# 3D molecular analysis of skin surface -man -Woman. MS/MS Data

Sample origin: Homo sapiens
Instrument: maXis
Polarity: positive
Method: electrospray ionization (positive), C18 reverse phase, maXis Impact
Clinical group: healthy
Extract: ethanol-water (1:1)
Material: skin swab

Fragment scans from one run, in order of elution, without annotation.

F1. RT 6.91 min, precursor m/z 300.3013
# high [over 50%]
283.2592
# mid [15 to 50%]
97.0997 141.1657 145.0917 155.1416 178.0738 179.1803 181.9292 192.1813 229.0325 236.1311 245.1202 245.2231 247.2466 263.2469 265.0096 280.8783 281.2418 282.2808 284.2100 297.2289 298.2419
# low [up to 15%]
172.1122 265.1586 265.8947 266.1414 298.3445

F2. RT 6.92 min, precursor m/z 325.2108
# high [over 50%]
127.0367 303.1941 305.2486 323.2844
# mid [15 to 50%]
91.0549 128.1247 128.9256 169.9442 173.1345 176.0374 195.1029 205.0587 210.1194 211.7727 213.1041 213.1244 234.1658 249.2754 269.1301 271.0734 281.2452 285.2678 305.1655 307.1887 311.1638

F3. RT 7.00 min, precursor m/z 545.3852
# high [over 50%]
120.0520 133.1192 211.7756 261.0622 261.1490 299.2188 315.2564 329.1732 329.2127 334.8409 343.2217 380.1443 404.2656 429.2731 435.2643 437.3594 465.3696 481.8103 486.5923 507.1432 537.6840 542.3480 543.5652
# mid [15 to 50%]
279.1632 287.1937 304.2103 311.2622 347.1254 370.2454 423.9624 429.2319 456.1908 457.2327 468.7945 542.3894 543.4771

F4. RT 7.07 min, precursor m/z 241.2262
# high [over 50%]
205.1982
# mid [15 to 50%]
93.0733 94.0666 106.9608 107.0926 121.1009 123.1175 125.0993 135.1220 138.1320 139.1138 143.1114 149.0205 149.1337 153.1273 154.1337 163.1515 167.1462 173.0743 185.1484 205.1443 206.1981 223.2083 224.2093 224.9757
# low [up to 15%]
151.1489

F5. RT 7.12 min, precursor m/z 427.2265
# high [over 50%]
102.0641 132.0079 142.9372 151.0979 191.1041 195.0695 257.1573 259.1781 267.1651 268.9702 269.1562 270.9716 303.2149 306.1223 311.2929 383.2158 384.9279 407.2119 409.2263 425.2526 425.3198 425.3690
# mid [15 to 50%]
253.0822 296.9030 366.1327 392.3585 403.2019 417.7487 425.2070

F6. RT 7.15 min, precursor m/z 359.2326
# high [over 50%]
115.9597 135.0780 218.7920 222.2081 299.1911 299.2428 300.1282 307.2096 319.1481 319.8809 337.3070 340.3475 341.3027 356.2917 357.2386 357.3036
# mid [15 to 50%]
268.3080 297.2322 326.9779 355.3829 357.2986
# low [up to 15%]
339.3056

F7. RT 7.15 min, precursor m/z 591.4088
# high [over 50%]
107.0863 115.9576 267.1655 293.0884 362.7982 364.2843 371.3068 380.8092 551.3556 589.3765 589.4285
# mid [15 to 50%]
95.0476 165.0583 173.1292 185.0589 221.1355 257.0392 268.1727 283.1346 303.1841 311.2867 326.1939 356.2763 362.2989 367.1463 371.8035 372.7961 382.8184 427.3253 476.9106 486.2761 495.3761 535.2225 581.7971 588.3582 589.8458

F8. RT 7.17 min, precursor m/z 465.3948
# high [over 50%]
133.0908 177.1120 283.1756 463.1876 463.3089
# mid [15 to 50%]
123.0976 134.0868 135.1197 137.0978 153.0165 175.0961 176.0850 178.1083 183.1176 184.2126 187.1494 191.1536 211.2026 221.1396 227.1509 228.2380 239.1468 240.8795 255.2270 267.1603 271.2620 295.1944 311.3254 315.2918 368.3752 400.0751 416.6918 421.7770 448.2557 462.3535 463.3576

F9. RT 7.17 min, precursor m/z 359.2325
# high [over 50%]
105.0715 114.9953 171.1188 215.0871 222.1370 229.8674 233.1559 255.2333 280.7715 299.1946 301.2049 309.3341 323.2354 330.2031 330.9485 341.3102 356.2802 357.2879
# mid [15 to 50%]
258.2403 267.2594 268.2950 357.1484 357.2312
# low [up to 15%]
254.7725

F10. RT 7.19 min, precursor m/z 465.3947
# high [over 50%]
283.1816
# mid [15 to 50%]
111.1126 113.1313 117.0919 133.0915 134.0853 134.9994 171.8486 174.1047 176.0005 177.1109 179.1750 183.2126 221.1408 241.1545 247.0183 254.1472 268.1777 271.7418 307.2516 315.3024 318.1677 343.2579 373.2652 399.3175 401.2662 417.3177 420.2785 423.2047 428.2347 432.2181 451.2608 462.2380 463.2012 463.2885 463.7668

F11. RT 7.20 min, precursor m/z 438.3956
# high [over 50%]
239.1487 421.3481
# mid [15 to 50%]
125.1017 139.0762 160.1532 171.1189 177.1094 187.1467 199.1263 205.1556 229.1981 251.1831 295.2013 310.3080 311.3008 354.2322 368.3562 369.2237 374.2694 377.3242 422.2187 422.3591 422.3904 436.3238
# low [up to 15%]
200.8825 273.2628 316.3033 350.0757 361.3202 371.2494 378.3463 394.2372 403.8256 417.3258 421.9856 435.3682

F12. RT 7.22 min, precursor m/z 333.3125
# high [over 50%]
107.0659 109.1079 133.0879 213.1072 234.1873 293.1841
# mid [15 to 50%]
113.0552 123.0955 129.0726 151.0954 151.8790 163.1106 173.1268 177.8085 182.2006 213.1566 230.1181 259.0797 274.9367 288.1559 289.1736 292.1458 297.2600 305.7362 309.1664 331.1768
# low [up to 15%]
278.0075

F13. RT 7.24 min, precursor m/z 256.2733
# high [over 50%]
92.9178 163.1490 181.1597 181.9159 183.1742 215.0055 233.1347 248.0955

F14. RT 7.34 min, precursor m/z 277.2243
# high [over 50%]
95.8663 144.1010 221.1239 238.1170 256.1276 273.3287 274.3331 275.2436
# low [up to 15%]
248.0422

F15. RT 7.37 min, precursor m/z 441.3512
# high [over 50%]
237.2165 311.2953 438.3030 439.2881 439.3038 439.3158
# mid [15 to 50%]
91.0872 107.0823 121.1031 131.0015 148.0987 177.1667 185.0374 231.1365 237.1659 249.2063 255.2302 255.2524 261.0591 270.1857 293.1771 303.0591 308.1453 309.2537 313.2043 323.2212 353.2179 357.3930 381.3404 387.3643 404.4097 415.0969 417.9481 418.8599 439.2409 439.4741

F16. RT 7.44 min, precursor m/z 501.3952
# high [over 50%]
499.3732
# mid [15 to 50%]
83.9890 123.1152 124.0820 144.0746 173.1318 199.1234 206.0458 221.2331 223.0841 231.0577 239.2421 248.9297 249.1911 265.9627 266.1867 269.8095 276.9364 311.1778 324.2164 358.2247 359.2914 361.1952 386.2486 409.6893 412.2309 428.3498 436.2362 442.9204 460.2930 481.2554 481.3907 483.3883 497.2780 498.3709 499.3037

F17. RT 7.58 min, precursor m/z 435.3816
# high [over 50%]
99.0507 118.0694 131.0834 133.0869 135.0055 161.1216 176.9786 177.1098 196.7937 240.1781 279.1132 354.1908 369.3017 370.3141 392.7526 404.3014 419.2752 433.1350 433.3132
# mid [15 to 50%]
127.0389 127.0748 127.8814 183.1337 195.1195 239.1454 283.2109 325.9746 339.2851 347.3106 355.2665 366.7039 394.2369 415.2791 416.2733 417.3502

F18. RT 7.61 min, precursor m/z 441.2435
# high [over 50%]
108.0916 135.0040 151.0998 199.1093 208.0302 215.1454 326.6828 439.3124
# mid [15 to 50%]
105.0715 107.0492 117.0746 141.0569 142.9398 146.9481 181.0979 191.1810 228.1928 231.0537 243.2107 245.7842 266.0926 273.2363 273.2626 287.2002 288.1386 303.2771 307.3770 310.3148 311.2928 313.2031 315.1538 343.2982 344.7895 349.2195 423.3120 439.2330

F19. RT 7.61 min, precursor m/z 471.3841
# high [over 50%]
469.3408
# mid [15 to 50%]
107.0637 111.0517 143.0659 155.1061 162.0602 174.0915 199.0475 203.1764 220.2308 235.1626 283.2545 284.2702 285.1332 286.7586 291.8699 322.1556 332.7319 334.2473 378.6982 389.1914 397.2805 416.5047 431.2502 433.2362 446.2606 453.3174 456.2670 457.3729 469.2339 469.2674 469.5227

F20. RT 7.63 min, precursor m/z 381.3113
# high [over 50%]
250.0891 379.2673
# mid [15 to 50%]
111.9048 166.9995 225.0891 226.0904 235.0742 240.2405 241.9122 251.0916 317.1674 323.2569 336.1896 339.1590 342.1452 361.2066 365.1281 379.2848
# low [up to 15%]
264.9577 288.8232 313.9786

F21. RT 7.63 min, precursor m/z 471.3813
# high [over 50%]
189.1366 253.1994 327.8134 328.2495 429.2463 468.3122 468.8117 469.2983 469.3357 469.3632
# mid [15 to 50%]
79.0484 121.0636 136.1232 143.0707 143.1088 178.0100 195.1230 207.1357 210.9192 270.7159 277.2148 298.2797 301.1289 303.0659 312.2988 330.1235 341.1263 381.2587 427.2263 433.2405 437.2470 453.3388 454.3563 460.2718 468.3464 469.7558

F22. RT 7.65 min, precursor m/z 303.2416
# high [over 50%]
175.1171

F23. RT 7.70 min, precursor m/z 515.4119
# high [over 50%]
513.3539
# mid [15 to 50%]
175.1093 316.2326 353.2462 354.2488 455.3143 513.6176
# low [up to 15%]
135.8448 187.1441 199.1011 201.0772 217.1141 247.1779 249.1310 250.0427 257.2468 272.1981 285.1791 289.1667 300.2284 311.2378 326.2661 354.2810 356.2503 371.2542 375.1941 375.2596 402.1359 411.3267 413.2946 426.3179 441.2848 457.3308 471.2633 481.3650 505.3434

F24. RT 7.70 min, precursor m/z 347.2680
# high [over 50%]
97.0997 253.2565 302.9552 304.1028 307.1959 325.1955 326.2085 342.0019 345.0966 345.1225 345.1579 345.2315
# mid [15 to 50%]
97.1193 135.9979 183.2200 226.1653 281.2687 306.8053 307.2656 309.7439 331.2962 343.2101
# low [up to 15%]
303.3571

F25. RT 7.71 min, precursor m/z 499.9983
# high [over 50%]
497.3607
# mid [15 to 50%]
382.2769 498.3610
# low [up to 15%]
117.0919 125.0105 139.0786 147.1171 189.1578 199.1376 305.2387 307.1993 311.1149 316.2290 341.2699 365.2918 381.2768 383.9136 423.2976 429.8466 430.4823 439.3202 461.1994 466.3075 469.8208 472.5034 492.3426 492.9698 497.5182

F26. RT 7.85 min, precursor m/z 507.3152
# high [over 50%]
427.3365
# mid [15 to 50%]
283.1757 428.3438 493.4133 505.3521
# low [up to 15%]
99.0884 127.0793 147.1315 157.0928 177.0502 177.1111 193.1785 202.9128 211.0927 220.1364 222.1221 228.9270 239.0914 276.2183 277.7087 283.1273 284.1797 310.7427 358.3002 367.1425 373.3298 384.2332 385.1661 394.3359 429.3432 460.1736 465.9721 471.3445 484.2289 491.4551 494.4332

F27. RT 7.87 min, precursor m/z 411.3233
# high [over 50%]
137.0139 137.1304 142.9422 176.1219 224.0274 282.1504 283.1709 301.1220 304.7937 305.8160 307.1643 340.3109 351.2905 366.3458 370.2454 371.2915 374.2039 393.2973 396.4134 409.1016 409.1861 409.2384 409.2867
# mid [15 to 50%]
284.8713 314.3666 355.0304 368.3523 372.1663 409.3431

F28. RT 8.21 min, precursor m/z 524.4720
# high [over 50%]
507.4268
# mid [15 to 50%]
381.2982 508.4298
# low [up to 15%]
117.0964 125.0663 133.0860 151.1075 157.1280 169.1024 177.1172 178.1192 197.0791 225.2507 277.2186 281.1423 283.1714 357.3428 367.2766 389.9308 454.9512 463.3959 467.1809 469.7394 484.4619 485.3384 487.3836 489.3230 503.8242 510.4210 511.0237 518.3920 521.3459 521.7504 522.3344 522.5326 522.5820

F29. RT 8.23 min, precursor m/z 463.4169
# high [over 50%]
177.1161 239.1488
# mid [15 to 50%]
89.0645 117.1006 133.0833 134.0851 175.0331 182.9616 195.1365 196.9924 204.1395 221.1455 225.2608 241.1517 254.1950 269.2676 297.0749 303.2361 313.3080 314.3173 317.2422 331.1770 333.1900 335.1035 357.3257 371.7830 381.2864 381.3641 397.3314 398.3244 402.8229 406.9113 419.3763 446.0133 460.3210

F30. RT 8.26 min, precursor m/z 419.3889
# high [over 50%]
133.0864 195.1218 196.1329 353.3026
# mid [15 to 50%]
77.8885 111.1127 139.0857 151.0927 175.1516 177.1153 182.0583 182.9293 201.1620 207.0185 227.2382 228.1571 245.0737 285.2815 286.2799 298.7201 299.2294 302.2422 308.0861 313.3093 331.3037 345.8773 361.2827 375.3678 403.3622 416.4465 417.0701 417.2367 417.3343 417.7572
# low [up to 15%]
358.3420

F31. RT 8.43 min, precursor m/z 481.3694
# high [over 50%]
479.3462
# mid [15 to 50%]
78.0640 87.9577 136.0626 173.0923 215.1860 233.1312 247.0085 254.3054 256.9590 268.1251 281.3449 283.1336 291.2681 296.9026 315.1182 316.9153 327.2835 335.2192 337.3139 382.3469 384.2717 385.2671 389.4306 409.2942 415.2016 423.3432 425.2663 426.6828 431.0803 434.2139 436.4062 444.9410 453.3254 478.3569 479.3826

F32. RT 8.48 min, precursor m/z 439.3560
# high [over 50%]
437.2415
# mid [15 to 50%]
123.0820 135.1196 155.0665 188.1007 207.7892 211.2025 229.1950 233.1861 265.1487 288.3075 295.1498 303.2667 304.9777 315.0054 315.1644 330.8723 330.9012 356.0809 380.1169 387.4659 399.2752 401.2978 407.2880 407.8143 423.3723 436.2819 436.3526 436.9223 437.3334

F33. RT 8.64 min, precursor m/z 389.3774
# high [over 50%]
149.0236 197.2278 255.2696 313.3094
# mid [15 to 50%]
99.1201 111.1232 113.1346 127.1130 127.1511 136.1046 141.1649 142.1676 155.1161 167.0368 175.1355 189.1147 198.2323 231.7510 248.0671 256.2704 280.1549 314.3140 339.4009 347.2901 375.3481
# low [up to 15%]
76.0465 97.0781 117.0897 149.9864 257.1125 279.1532 341.8949 371.3413 376.7837

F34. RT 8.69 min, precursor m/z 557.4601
# high [over 50%]
554.3844 554.8905
# mid [15 to 50%]
152.0900 553.8788 555.3892
# low [up to 15%]
188.9563 197.1209 224.2005 270.1795 270.9783 283.2818 287.2480 301.2744 331.2088 339.0789 375.2986 379.0475 385.1432 463.3517 510.1826 514.1639 519.2395 522.3778 523.8662 525.8312 539.3381 541.2161 547.3633 551.5757 552.8945 553.3813 555.1382 555.5322 555.8794

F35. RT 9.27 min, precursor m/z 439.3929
# high [over 50%]
437.3850
# mid [15 to 50%]
110.9419 148.1654 173.0069 173.1430 244.0235 244.3096 256.1571 257.2829 271.0700 305.0574 312.0500 315.2684 366.1397 375.3838 379.4673 395.1035 420.7325 423.4028 437.5186
# low [up to 15%]
211.1207 220.0308 232.0569 373.3427

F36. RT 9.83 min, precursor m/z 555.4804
# high [over 50%]
115.0057 217.1081 218.9182 289.0881 336.9190 368.8788 377.3703 552.1674 552.8915 552.9211 553.3994 553.7164 553.9365
# mid [15 to 50%]
135.0014 210.1593 302.2274 329.2411 332.9492 352.9142 353.0637 381.3006 403.2530 407.1026 415.8706 485.2751 491.3350 543.1326 547.3892 550.5833 552.4018 552.4656 553.2953 553.3632 553.4776 553.5759 553.6321

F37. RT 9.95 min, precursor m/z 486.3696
# high [over 50%]
230.0513 233.9464 238.9742 263.1982 285.9940 309.3163 352.8959 362.9407 369.9502 401.9477 403.9012 419.1487 420.8876 422.1078 428.0778 473.3986 483.2349 483.2918

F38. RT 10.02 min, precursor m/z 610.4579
# high [over 50%]
608.7430
# mid [15 to 50%]
132.9906 227.1977 244.8740 263.2435 267.0040 267.9853 282.2439 282.7255 283.2746 336.9306 356.0697 403.3536 474.9545 477.1864 518.3410 525.8987 527.2778 533.8604 542.9202 563.4582 568.2062 568.8943 580.3386 603.8134 608.4337

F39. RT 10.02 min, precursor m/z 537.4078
# high [over 50%]
136.0024 178.9831 242.0080 268.9602 316.7315 399.9873 425.3278 432.3626 453.0166 466.9175 477.3516 487.8307 535.3328 535.6046
# mid [15 to 50%]
353.7265 401.9359 499.3437

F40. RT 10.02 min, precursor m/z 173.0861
# high [over 50%]
102.0821 157.0902 165.2731

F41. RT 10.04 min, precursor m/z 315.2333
# high [over 50%]
259.9801 313.0348 313.1510
# mid [15 to 50%]
275.3430 277.0231 278.7182

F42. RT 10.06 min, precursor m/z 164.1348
# high [over 50%]
102.0923 119.0293 162.1059
# mid [15 to 50%]
120.1020 134.0992 147.0906 155.1955 161.0081 162.1286

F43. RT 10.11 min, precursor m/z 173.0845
# high [over 50%]
173.0806
# mid [15 to 50%]
116.0754
# low [up to 15%]
156.0766 159.0744 163.1665 171.0822
